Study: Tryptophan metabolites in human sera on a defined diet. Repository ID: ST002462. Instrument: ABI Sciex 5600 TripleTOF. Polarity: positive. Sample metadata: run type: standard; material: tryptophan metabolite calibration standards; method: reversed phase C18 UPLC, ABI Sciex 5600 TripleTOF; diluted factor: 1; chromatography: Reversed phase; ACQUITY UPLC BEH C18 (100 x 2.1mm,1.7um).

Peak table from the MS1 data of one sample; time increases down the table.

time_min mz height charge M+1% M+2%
8.40 143.949 1.6e2 - - -
8.40 118.973 1.6e2 - - -
8.40 221.144 1.5e2 - - -
8.40 178.142 1.5e2 - - -
8.40 244.912 1.4e2 - - -
8.40 115.098 1.4e2 - - -
8.40 187.981 1.4e2 - - -
8.40 112.087 1.4e2 - - -
8.40 155.988 1.3e2 - - -
8.40 305.194 1.3e2 - - -
8.40 207.973 1.2e2 - - -
8.40 183.121 1.2e2 - - -
8.40 214.920 1.2e2 - - -
8.40 131.963 1.2e2 - - -
8.40 145.050 1.1e2 - - -
8.40 127.986 1.1e2 - - -
8.40 225.115 1.1e2 - - -
8.40 135.131 1.1e2 - - -
8.40 193.939 1.1e2 - - -
8.40 135.059 1.0e2 - - -
8.40 139.974 9.6e1 - - -
8.40 355.114 9.6e1 - - -
8.40 128.080 9.2e1 - - -
8.40 218.049 9.0e1 - - -
8.40 107.095 8.9e1 - - -
8.40 239.265 8.6e1 - - -
8.40 146.947 7.4e1 - - -
8.40 207.160 7.3e1 - - -
8.40 197.145 7.1e1 - - -
8.40 116.081 7.1e1 - - -
8.40 87.051 7.1e1 - - -
8.40 140.988 5.4e1 - - -
8.47 211.132 1.5e2 - - -
8.47 227.166 1.3e2 - - -
8.47 230.918 1.1e2 - - -
8.47 131.942 1.0e2 - - -
8.47 229.166 9.5e1 - - -
8.47 166.104 6.6e1 - - -
8.51 87.951 1.4e2 - - -
8.51 152.083 4.1e1 - - -
8.55 158.133 1.7e2 - - -
8.55 157.100 1.6e2 - - -
8.55 127.088 1.6e2 - - -
8.55 235.159 1.5e2 - - -
8.55 144.080 1.5e2 - - -
8.55 74.942 1.4e2 - - -
8.55 367.348 1.4e2 - - -
8.55 136.126 1.4e2 - - -
8.55 100.120 1.2e2 - - -
8.55 154.982 1.1e2 - - -
8.55 83.056 1.1e2 - - -
8.55 218.893 9.7e1 - - -
8.55 246.893 9.6e1 - - -
8.55 154.104 8.7e1 - - -
8.55 96.669 8.1e1 - - -
8.55 206.046 7.1e1 - - -
8.55 91.019 7.0e1 - - -
8.55 122.073 5.4e1 - - -
8.59 153.143 6.8e1 - - -
8.59 175.132 5.0e1 - - -
8.59 172.881 4.8e1 - - -
8.59 59.934 3.6e1 - - -
8.66 80.003 4.4e1 - - -
8.70 341.139 2.3e2 - - -
8.70 234.117 2.2e2 - - -
8.70 123.092 2.2e2 - - -
8.70 141.998 1.9e2 - - -
8.70 160.981 1.7e2 - - -
8.70 215.150 1.7e2 - - -
8.70 123.128 1.6e2 - - -
8.70 149.969 1.6e2 - - -
8.70 170.114 1.5e2 - - -
8.70 224.093 1.4e2 - - -
8.70 112.086 1.3e2 - - -
8.70 193.106 1.1e2 - - -
8.70 113.117 1.1e2 - - -
8.70 138.142 1.0e2 - - -
8.70 153.072 1.0e2 - - -
8.70 235.231 8.9e1 - - -
8.70 86.948 8.7e1 - - -
8.70 209.140 8.4e1 - - -
8.70 161.114 7.9e1 - - -
8.70 101.068 6.3e1 - - -
8.70 53.942 6.1e1 - - -
8.70 163.091 5.5e1 - - -
8.70 71.054 3.9e1 - - -
8.74 138.994 1.9e2 - - -
8.74 383.342 1.4e2 - - -
8.74 212.906 1.1e2 - - -
8.78 139.090 2.4e2 - - -
8.78 268.135 1.3e2 - - -
8.78 167.125 1.0e2 - - -
8.78 281.085 7.8e1 - - -
8.78 122.092 7.7e1 - - -
8.78 129.967 6.6e1 - - -
8.78 156.906 3.9e1 - - -
8.82 68.998 1.1e2 - - -
8.82 179.127 8.4e1 - - -
8.82 158.136 4.3e1 - - -
8.86 235.126 1.8e2 - - -
8.86 199.192 1.1e2 - - -
8.86 155.987 9.5e1 - - -
8.86 174.001 7.3e1 - - -
8.86 169.139 6.3e1 - - -
8.89 74.065 7.5e1 - - -
8.89 79.810 6.5e1 - - -
8.89 56.015 5.6e1 - - -
8.93 99.958 2.3e2 - - -
8.93 169.104 2.3e2 - - -
8.93 100.942 2.2e2 - - -
8.93 203.076 2.1e2 - - -
8.93 160.976 2.1e2 - - -
8.93 372.149 2.1e2 - - -
8.93 275.919 2.1e2 - - -
8.93 241.136 2.1e2 - - -
8.93 99.052 2.0e2 - - -
8.93 209.960 2.0e2 - - -
8.93 135.959 2.0e2 - - -
8.93 167.093 1.9e2 - - -
8.93 102.100 1.9e2 - - -
8.93 100.084 1.9e2 - - -
8.93 91.512 1.9e2 - - -
8.93 127.051 1.9e2 - - -
8.93 86.067 1.8e2 - - -
8.93 147.967 1.8e2 - - -
8.93 209.108 1.8e2 - - -
8.93 165.081 1.7e2 - - -
8.93 101.949 1.7e2 - - -
8.93 207.161 1.7e2 - - -
8.93 111.055 1.6e2 - - -
8.93 104.080 1.6e2 - - -
8.93 84.051 1.6e2 - - -
8.93 144.008 1.6e2 - - -
8.93 102.022 1.6e2 - - -
8.93 185.004 1.6e2 - - -
8.93 104.019 1.5e2 - - -
8.93 270.311 1.5e2 - - -
8.93 165.107 1.5e2 - - -
8.93 83.946 1.4e2 - - -
8.93 135.130 1.3e2 - - -
8.93 214.920 1.3e2 - - -
8.93 163.127 1.3e2 - - -
8.93 108.054 1.2e2 - - -
8.93 144.973 1.2e2 - - -
8.93 305.193 1.2e2 - - -
8.93 178.182 1.1e2 - - -
8.93 214.139 1.1e2 - - -
8.93 120.093 1.1e2 - - -
8.93 138.068 1.1e2 - - -
8.93 201.031 1.1e2 - - -
8.93 113.045 1.1e2 - - -
8.93 158.019 1.0e2 - - -
8.93 189.982 1.0e2 - - -
8.93 116.937 1.0e2 - - -
8.93 96.052 9.7e1 - - -
8.93 156.118 9.3e1 - - -
8.93 109.076 8.6e1 - - -
8.93 107.058 8.5e1 - - -
8.93 295.191 8.5e1 - - -
8.93 123.054 7.3e1 - - -
8.93 78.040 7.3e1 - - -
8.93 105.079 6.8e1 - - -
8.93 157.111 6.2e1 - - -
8.97 225.135 1.9e2 - - -
8.97 313.179 1.1e2 - - -
8.97 97.074 4.3e1 - - -
9.01 201.098 2.3e2 - - -
9.01 246.890 1.8e2 - - -
9.01 245.920 1.2e2 - - -
9.01 239.175 8.5e1 - - -
9.01 104.965 7.9e1 - - -
9.01 260.913 5.1e1 - - -
9.01 138.109 4.5e1 - - -
9.05 200.188 1.1e2 - - -
9.05 241.915 8.1e1 - - -
9.05 57.938 8.0e1 - - -
9.05 336.170 7.9e1 - - -
9.05 105.963 7.6e1 - - -
9.05 137.109 7.6e1 - - -
9.05 187.979 7.0e1 - - -
9.05 183.160 5.8e1 - - -
9.05 151.092 4.8e1 - - -
9.09 140.977 1.4e2 - - -
9.09 129.080 1.4e2 - - -
9.09 124.051 8.1e1 - - -
9.12 201.909 5.3e1 - - -
9.16 132.114 7.3e1 - - -
9.20 270.311 9.2e1 - - -
9.20 253.208 8.7e1 - - -
9.20 200.114 8.5e1 - - -
9.20 116.980 7.0e1 - - -
9.20 123.111 5.0e1 - - -
9.24 252.130 1.6e2 - - -
9.24 275.923 1.4e2 - - -
9.24 311.182 1.3e2 - - -
9.24 217.027 8.8e1 - - -
9.24 133.041 8.5e1 - - -
9.24 214.919 7.8e1 - - -
9.24 148.945 7.8e1 - - -
9.24 279.188 6.8e1 - - -
9.24 225.138 6.6e1 - - -
9.24 145.064 6.4e1 - - -
9.24 235.231 5.8e1 - - -
9.24 131.943 5.1e1 - - -
9.24 115.061 4.5e1 - - -
9.24 128.078 4.4e1 - - -
9.28 88.120 3.6e1 - - -
9.32 209.142 7.6e1 - - -
9.32 137.978 6.0e1 - - -
9.35 97.962 1.9e2 - - -
9.35 237.138 1.1e2 - - -
9.35 52.021 6.5e1 - - -
9.35 134.082 6.2e1 - - -
9.35 177.073 6.2e1 - - -
9.35 175.132 4.7e1 - - -
9.35 174.099 4.1e1 - - -
9.39 217.885 1.2e2 - - -
9.39 221.143 8.2e1 - - -
9.39 180.124 6.0e1 - - -
9.39 138.143 4.9e1 - - -
9.43 183.156 1.6e2 - - -
9.43 235.195 1.2e2 - - -
9.43 139.978 8.6e1 - - -
9.43 237.173 8.1e1 - - -
9.43 185.115 5.8e1 - - -
9.43 160.114 4.7e1 - - -
9.43 77.946 3.8e1 - - -
9.47 69.013 3.1e1 - - -
9.51 169.113 1.2e2 - - -
9.51 126.000 7.1e1 - - -
9.51 127.125 4.8e1 - - -
9.55 158.098 9.9e1 - - -
9.55 111.055 7.9e1 - - -
9.55 195.159 7.5e1 - - -
9.58 165.107 5.2e1 - - -
9.62 355.151 2.1e2 - - -
9.62 150.143 2.0e2 - - -
9.62 273.201 1.8e2 - - -
9.62 219.925 1.6e2 - - -
9.62 252.134 1.5e2 - - -
9.62 186.005 1.3e2 - - -
9.62 212.905 1.2e2 - - -
9.62 245.885 9.1e1 - - -
9.62 223.191 7.2e1 - - -
9.62 373.145 7.0e1 - - -
9.62 181.142 6.5e1 - - -
9.62 88.084 5.9e1 - - -
9.62 255.152 5.0e1 - - -
9.66 210.962 6.6e1 - - -
9.66 199.192 6.5e1 - - -
9.66 138.068 6.2e1 - - -
9.66 163.958 5.5e1 - - -
9.66 56.015 4.9e1 - - -
9.66 213.177 4.2e1 - - -
9.70 207.127 1.0e2 - - -
9.70 79.809 7.7e1 - - -
9.70 152.085 7.5e1 - - -
9.70 86.103 4.6e1 - - -
9.74 214.136 6.7e1 - - -
9.74 142.100 5.8e1 - - -
9.78 371.148 2.0e2 - - -
9.78 154.983 1.4e2 - - -
9.78 137.073 1.4e2 - - -
9.78 123.092 1.3e2 - - -
9.78 146.947 1.3e2 - - -
9.78 218.132 1.2e2 - - -
9.78 123.109 1.1e2 - - -
9.78 115.087 9.9e1 - - -
9.78 223.156 9.6e1 - - -
9.78 184.982 8.7e1 - - -
9.78 309.244 8.4e1 - - -
9.78 195.195 7.3e1 - - -
9.78 83.056 5.5e1 - - -
9.81 116.981 1.0e2 - - -
9.81 207.122 7.3e1 - - -
9.81 214.923 6.9e1 - - -
9.81 158.133 6.8e1 - - -
9.85 243.913 2.4e2 - - -
9.85 262.891 2.3e2 - - -
9.85 275.923 2.2e2 - - -
9.85 153.108 2.0e2 - - -
9.85 203.076 2.0e2 - - -
9.85 185.135 2.0e2 - - -
9.85 305.197 2.0e2 - - -
9.85 192.158 1.9e2 - - -
9.85 193.145 1.9e2 - - -
9.85 181.952 1.8e2 - - -
9.85 191.126 1.8e2 - - -
9.85 194.140 1.8e2 - - -
9.85 218.892 1.7e2 - - -
9.85 209.965 1.6e2 - - -
9.85 103.965 1.5e2 - - -
9.85 127.972 1.5e2 - - -
9.85 184.906 1.5e2 - - -
9.85 279.191 1.5e2 - - -
9.85 302.178 1.4e2 - - -
9.85 336.171 1.4e2 - - -
9.85 202.131 1.3e2 - - -
9.85 196.907 1.3e2 - - -
9.85 235.195 1.2e2 - - -
9.85 132.975 1.2e2 - - -
9.85 125.998 1.2e2 - - -
9.85 283.206 1.1e2 - - -
9.85 223.161 1.1e2 - - -
9.85 270.314 1.1e2 - - -
9.85 139.053 1.1e2 - - -
9.85 155.098 1.0e2 - - -
9.85 131.963 9.8e1 - - -
9.85 141.105 9.0e1 - - -
9.85 156.058 8.9e1 - - -
9.85 193.106 8.7e1 - - -
9.85 285.167 8.6e1 - - -
9.85 167.125 8.4e1 - - -
9.85 112.087 8.2e1 - - -
9.85 181.104 8.2e1 - - -
9.85 120.091 8.0e1 - - -
9.85 164.092 7.6e1 - - -
9.85 223.120 6.7e1 - - -
9.85 111.126 6.0e1 - - -
9.85 189.111 5.9e1 - - -
9.85 121.077 5.8e1 - - -
9.85 225.941 5.7e1 - - -
9.85 135.093 5.2e1 - - -
9.85 156.906 4.9e1 - - -
9.89 101.972 2.0e2 - - -
9.89 140.002 1.7e2 - - -
9.89 131.981 1.5e2 - - -
9.89 313.184 1.5e2 - - -
9.89 229.169 1.4e2 - - -
9.89 303.924 1.2e2 - - -
9.89 128.085 1.1e2 - - -
9.89 165.108 1.0e2 - - -
9.89 218.953 9.9e1 - - -
9.89 172.013 9.0e1 - - -
9.89 249.177 7.1e1 - - -
9.89 86.948 6.4e1 - - -
9.89 91.019 6.1e1 - - -
9.89 129.078 6.0e1 - - -
9.89 105.079 5.1e1 - - -
9.93 126.069 1.3e2 - - -
9.93 139.088 1.2e2 - - -
9.93 125.107 1.1e2 - - -
9.93 193.141 1.0e2 - - -
9.93 143.094 1.0e2 - - -
9.93 124.051 8.3e1 - - -
9.93 109.075 7.0e1 - - -
9.93 115.100 6.8e1 - - -
9.93 139.977 5.0e1 - - -
9.93 127.985 4.8e1 - - -
9.97 153.070 1.1e2 - - -
9.97 144.011 8.4e1 - - -
9.97 140.978 6.3e1 - - -
9.97 64.003 4.1e1 - - -
10.12 172.118 1.1e2 - - -
10.12 88.119 7.8e1 - - -
10.20 179.126 2.1e2 - - -
10.20 262.891 2.0e2 - - -
10.20 123.111 1.5e2 - - -
10.20 110.070 1.5e2 - - -
10.20 158.019 1.4e2 - - -
10.20 174.099 1.4e2 - - -
10.20 107.960 1.3e2 - - -
10.20 100.942 1.3e2 - - -
10.20 177.183 1.2e2 - - -
10.20 207.197 1.1e2 - - -
10.20 184.904 1.1e2 - - -
10.20 164.160 1.1e2 - - -
10.20 132.000 1.1e2 - - -
10.20 327.183 1.1e2 - - -
10.20 116.937 1.1e2 - - -
10.20 137.109 9.7e1 - - -
10.20 132.113 8.6e1 - - -
10.20 143.098 6.6e1 - - -
10.20 147.059 6.2e1 - - -
10.20 104.080 5.4e1 - - -
10.20 193.178 4.4e1 - - -
10.24 70.996 2.3e2 - - -
10.24 123.067 2.0e2 - - -
10.24 140.107 1.9e2 - - -
10.24 128.982 1.8e2 - - -
10.24 121.114 1.5e2 - - -
10.24 301.181 1.1e2 - - -
10.24 104.965 8.8e1 - - -
10.24 57.938 8.7e1 - - -
10.24 268.134 8.3e1 - - -
10.24 86.103 7.2e1 - - -
10.24 225.936 6.5e1 - - -
10.24 127.088 4.9e1 - - -
10.24 160.113 4.6e1 - - -
10.24 75.050 4.4e1 - - -
10.24 76.938 4.3e1 - - -
10.24 144.975 4.1e1 - - -
10.24 69.939 3.9e1 - - -
10.27 279.126 2.2e2 - - -
10.27 225.986 2.2e2 - - -
10.27 183.121 2.2e2 - - -
10.27 235.157 2.2e2 - - -
10.27 109.111 1.7e2 - - -
10.27 224.097 1.7e2 - - -
10.27 147.128 1.7e2 - - -
